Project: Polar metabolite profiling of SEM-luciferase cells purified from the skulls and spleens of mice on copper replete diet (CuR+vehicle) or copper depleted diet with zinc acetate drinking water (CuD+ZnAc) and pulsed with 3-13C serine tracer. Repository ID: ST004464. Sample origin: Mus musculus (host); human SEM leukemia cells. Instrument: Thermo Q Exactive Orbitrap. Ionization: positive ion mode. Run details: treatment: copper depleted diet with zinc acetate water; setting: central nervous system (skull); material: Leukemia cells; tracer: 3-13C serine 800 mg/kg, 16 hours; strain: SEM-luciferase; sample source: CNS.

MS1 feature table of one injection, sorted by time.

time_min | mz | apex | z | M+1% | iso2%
7.99 | 431.054 | 1.8e5 | - | - | -
7.99 | 198.184 | 1.8e5 | - | - | -
7.99 | 350.310 | 1.7e5 | - | - | -
7.99 | 752.482 | 1.7e5 | - | - | -
7.99 | 251.179 | 1.6e5 | - | - | -
7.99 | 298.028 | 1.5e5 | - | - | -
7.99 | 377.113 | 1.4e5 | - | - | -
7.99 | 480.086 | 1.3e5 | - | - | -
7.99 | 461.181 | 1.3e5 | - | - | -
7.99 | 165.050 | 1.3e5 | - | - | -
7.99 | 216.193 | 1.2e5 | - | - | -
7.99 | 314.084 | 1.2e5 | - | - | -
8.01 | 146.092 | 3.1e5 | - | - | -
8.01 | 169.057 | 2.8e5 | - | - | -
8.01 | 427.074 | 2.6e5 | - | - | -
8.01 | 157.169 | 2.1e5 | - | - | -
8.01 | 396.177 | 1.8e5 | - | - | -
8.01 | 142.086 | 1.3e5 | - | - | -
8.01 | 243.044 | 1.3e5 | - | - | -
8.01 | 118.065 | 1.2e5 | - | - | -
8.01 | 160.096 | 1.1e5 | - | - | -
8.03 | 169.985 | 5.2e5 | - | - | -
8.03 | 219.992 | 4.3e5 | - | - | -
8.03 | 236.972 | 2.6e5 | - | - | -
8.03 | 409.067 | 2.3e5 | - | - | -
8.04 | 459.048 | 4.2e5 | - | - | -
8.04 | 686.065 | 3.1e5 | - | - | -
8.04 | 277.093 | 2.6e5 | - | - | -
8.04 | 71.939 | 2.1e5 | - | - | -
8.04 | 154.099 | 2.1e5 | - | - | -
8.04 | 367.131 | 1.5e5 | - | - | -
8.04 | 103.058 | 1.4e5 | - | - | -
8.04 | 280.153 | 1.3e5 | - | - | -
8.06 | 376.109 | 5.9e5 | - | - | -
8.06 | 426.025 | 4.0e5 | - | - | -
8.06 | 285.048 | 3.9e5 | - | - | -
8.06 | 147.068 | 3.7e5 | - | - | -
8.06 | 230.023 | 2.9e5 | - | - | -
8.06 | 405.078 | 2.5e5 | - | - | -
8.06 | 105.104 | 1.6e5 | - | - | -
8.06 | 207.015 | 1.3e5 | - | - | -
8.06 | 267.188 | 1.3e5 | - | - | -
8.06 | 438.070 | 1.2e5 | - | - | -
8.06 | 174.075 | 1.2e5 | - | - | -
8.08 | 132.101 | 2.7e5 | - | - | -
8.08 | 280.093 | 2.4e5 | - | - | -
8.08 | 269.019 | 2.4e5 | - | - | -
8.08 | 305.038 | 1.7e5 | - | - | -
8.08 | 426.101 | 1.7e5 | - | - | -
8.08 | 382.058 | 1.6e5 | - | - | -
8.08 | 392.043 | 1.4e5 | - | - | -
8.08 | 140.034 | 1.2e5 | - | - | -
8.10 | 126.016 | 6.0e5 | - | - | -
8.10 | 130.044 | 5.5e5 | - | - | -
8.10 | 110.027 | 4.5e5 | - | - | -
8.10 | 273.010 | 4.4e5 | - | - | -
8.10 | 130.053 | 3.8e5 | - | - | -
8.10 | 538.987 | 3.0e5 | - | - | -
8.10 | 270.046 | 2.9e5 | - | - | -
8.10 | 104.103 | 2.8e5 | - | - | -
8.10 | 289.002 | 2.6e5 | - | - | -
8.10 | 130.056 | 2.3e5 | - | - | -
8.10 | 750.375 | 2.2e5 | - | - | -
8.10 | 415.007 | 2.2e5 | - | - | -
8.10 | 464.007 | 2.1e5 | - | - | -
8.10 | 428.059 | 2.1e5 | - | - | -
8.10 | 274.095 | 2.0e5 | - | - | -
8.10 | 322.999 | 1.9e5 | - | - | -
8.10 | 190.034 | 1.6e5 | - | - | -
8.10 | 130.089 | 1.5e5 | - | - | -
8.10 | 468.360 | 1.4e5 | - | - | -
8.10 | 458.074 | 1.4e5 | - | - | -
8.10 | 125.983 | 1.4e5 | - | - | -
8.10 | 406.093 | 1.3e5 | - | - | -
8.12 | 398.011 | 7.2e5 | - | - | -
8.12 | 278.077 | 5.6e5 | - | - | -
8.12 | 500.025 | 4.9e5 | - | - | -
8.12 | 449.025 | 4.0e5 | - | - | -
8.12 | 321.079 | 3.9e5 | - | - | -
8.12 | 789.099 | 3.8e5 | - | - | -
8.12 | 266.079 | 3.2e5 | - | - | -
8.12 | 247.087 | 3.1e5 | - | - | -
8.12 | 322.063 | 3.0e5 | - | - | -
8.12 | 248.070 | 2.7e5 | - | - | -
8.12 | 104.110 | 2.6e5 | - | - | -
8.12 | 185.055 | 2.5e5 | - | - | -
8.12 | 560.045 | 2.5e5 | - | - | -
8.12 | 97.076 | 2.4e5 | - | - | -
8.12 | 275.079 | 2.4e5 | - | - | -
8.12 | 73.789 | 2.3e5 | - | - | -
8.12 | 316.046 | 2.2e5 | - | - | -
8.12 | 518.028 | 2.2e5 | - | - | -
8.12 | 97.028 | 2.1e5 | - | - | -
8.12 | 366.048 | 2.1e5 | - | - | -
8.12 | 535.054 | 2.0e5 | - | - | -
8.12 | 411.055 | 1.9e5 | - | - | -
8.12 | 189.030 | 1.9e5 | - | - | -
8.12 | 317.035 | 1.4e5 | - | - | -
8.12 | 400.123 | 1.1e5 | - | - | -
8.14 | 234.072 | 7.3e5 | - | - | -
8.14 | 437.067 | 6.7e5 | - | - | -
8.14 | 324.009 | 4.7e5 | - | - | -
8.14 | 146.044 | 3.9e5 | - | - | -
8.14 | 501.036 | 3.7e5 | 1 | 44 | -
8.14 | 127.019 | 3.4e5 | - | - | -
8.14 | 73.790 | 3.3e5 | - | - | -
8.14 | 376.033 | 2.5e5 | - | - | -
8.14 | 149.999 | 2.2e5 | - | - | -
8.14 | 396.092 | 2.1e5 | - | - | -
8.14 | 208.043 | 1.5e5 | - | - | -
8.16 | 543.942 | 2.9e5 | - | - | -
8.16 | 387.016 | 1.9e5 | - | - | -
8.16 | 230.061 | 1.8e5 | - | - | -
8.16 | 163.977 | 1.8e5 | - | - | -
8.16 | 399.994 | 1.7e5 | - | - | -
8.16 | 310.299 | 1.3e5 | - | - | -
8.18 | 388.992 | 6.7e5 | - | - | -
8.18 | 166.070 | 6.3e5 | - | - | -
8.18 | 523.015 | 5.6e5 | - | - | -
8.18 | 386.073 | 5.0e5 | - | - | -
8.18 | 130.045 | 4.4e5 | - | - | -
8.18 | 773.045 | 4.3e5 | - | - | -
8.18 | 521.960 | 3.9e5 | - | - | -
8.18 | 393.063 | 3.8e5 | - | - | -
8.18 | 391.028 | 3.8e5 | - | - | -
8.18 | 399.012 | 3.1e5 | - | - | -
8.18 | 260.069 | 2.3e5 | - | - | -
8.18 | 414.039 | 2.1e5 | - | - | -
8.18 | 449.011 | 2.0e5 | - | - | -
8.18 | 115.039 | 2.0e5 | - | - | -
8.18 | 147.090 | 1.6e5 | - | - | -
8.18 | 333.032 | 1.5e5 | - | - | -
8.18 | 131.085 | 1.3e5 | - | - | -
8.18 | 174.127 | 1.2e5 | - | - | -
8.20 | 147.070 | 7.0e5 | - | - | -
8.20 | 127.021 | 6.8e5 | - | - | -
8.20 | 210.059 | 6.6e5 | - | - | -
8.20 | 332.548 | 5.5e5 | - | - | -
8.20 | 486.042 | 4.4e5 | - | - | -
8.20 | 374.022 | 4.2e5 | - | - | -
8.20 | 190.118 | 3.5e5 | - | - | -
8.20 | 193.053 | 2.7e5 | - | - | -
8.20 | 147.028 | 2.7e5 | - | - | -
8.20 | 156.028 | 2.3e5 | - | - | -
8.20 | 125.984 | 2.0e5 | - | - | -
8.20 | 290.259 | 1.5e5 | - | - | -
8.20 | 164.055 | 1.5e5 | - | - | -
8.20 | 313.131 | 1.4e5 | - | - | -
8.20 | 305.086 | 1.1e5 | - | - | -
8.22 | 250.050 | 6.1e5 | - | - | -
8.22 | 229.114 | 4.2e5 | - | - | -
8.22 | 370.079 | 2.8e5 | - | - | -
8.22 | 218.063 | 2.6e5 | - | - | -
8.22 | 306.070 | 1.7e5 | - | - | -
8.22 | 130.009 | 1.5e5 | - | - | -
8.24 | 132.054 | 4.9e5 | - | - | -
8.24 | 258.047 | 3.7e5 | - | - | -
8.24 | 130.043 | 2.2e5 | - | - | -
8.24 | 243.044 | 1.4e5 | - | - | -
8.25 | 611.053 | 1.2e5 | - | - | -
8.27 | 220.078 | 4.0e5 | - | - | -
8.27 | 397.996 | 3.1e5 | - | - | -
8.27 | 215.064 | 2.1e5 | - | - | -
8.27 | 414.102 | 1.3e5 | - | - | -
8.27 | 347.081 | 1.3e5 | - | - | -
8.27 | 361.137 | 1.1e5 | - | - | -
8.29 | 377.068 | 7.3e5 | - | - | -
8.29 | 113.023 | 5.1e5 | - | - | -
8.29 | 337.060 | 4.3e5 | - | - | -
8.29 | 255.010 | 3.8e5 | - | - | -
8.29 | 428.114 | 2.3e5 | - | - | -
8.29 | 173.091 | 1.8e5 | - | - | -
8.29 | 259.085 | 1.3e5 | - | - | -
8.31 | 377.009 | 4.1e5 | - | - | -
8.31 | 379.068 | 3.8e5 | - | - | -
8.33 | 106.086 | 5.5e5 | - | - | -
8.33 | 434.995 | 4.8e5 | - | - | -
8.33 | 742.060 | 1.6e5 | - | - | -
8.33 | 553.965 | 1.5e5 | - | - | -
8.33 | 357.065 | 1.4e5 | - | - | -
8.33 | 225.068 | 1.0e5 | - | - | -
8.35 | 111.007 | 3.3e5 | - | - | -
8.35 | 253.086 | 3.0e5 | - | - | -
8.35 | 142.021 | 2.1e5 | - | - | -
8.35 | 396.177 | 1.3e5 | - | - | -
8.35 | 279.061 | 1.2e5 | - | - | -
8.35 | 403.062 | 1.2e5 | - | - | -
8.37 | 228.087 | 7.4e5 | - | - | -
8.37 | 237.001 | 6.0e5 | - | - | -
8.37 | 360.133 | 5.1e5 | - | - | -
8.37 | 159.028 | 4.0e5 | - | - | -
8.37 | 314.972 | 3.9e5 | - | - | -
8.37 | 375.034 | 3.6e5 | - | - | -
8.37 | 385.024 | 3.4e5 | - | - | -
8.37 | 460.990 | 3.4e5 | - | - | -
8.37 | 743.056 | 2.9e5 | - | - | -
8.37 | 198.052 | 2.4e5 | - | - | -
8.37 | 418.939 | 2.4e5 | - | - | -
8.37 | 557.022 | 2.3e5 | - | - | -
8.37 | 179.043 | 2.2e5 | - | - | -
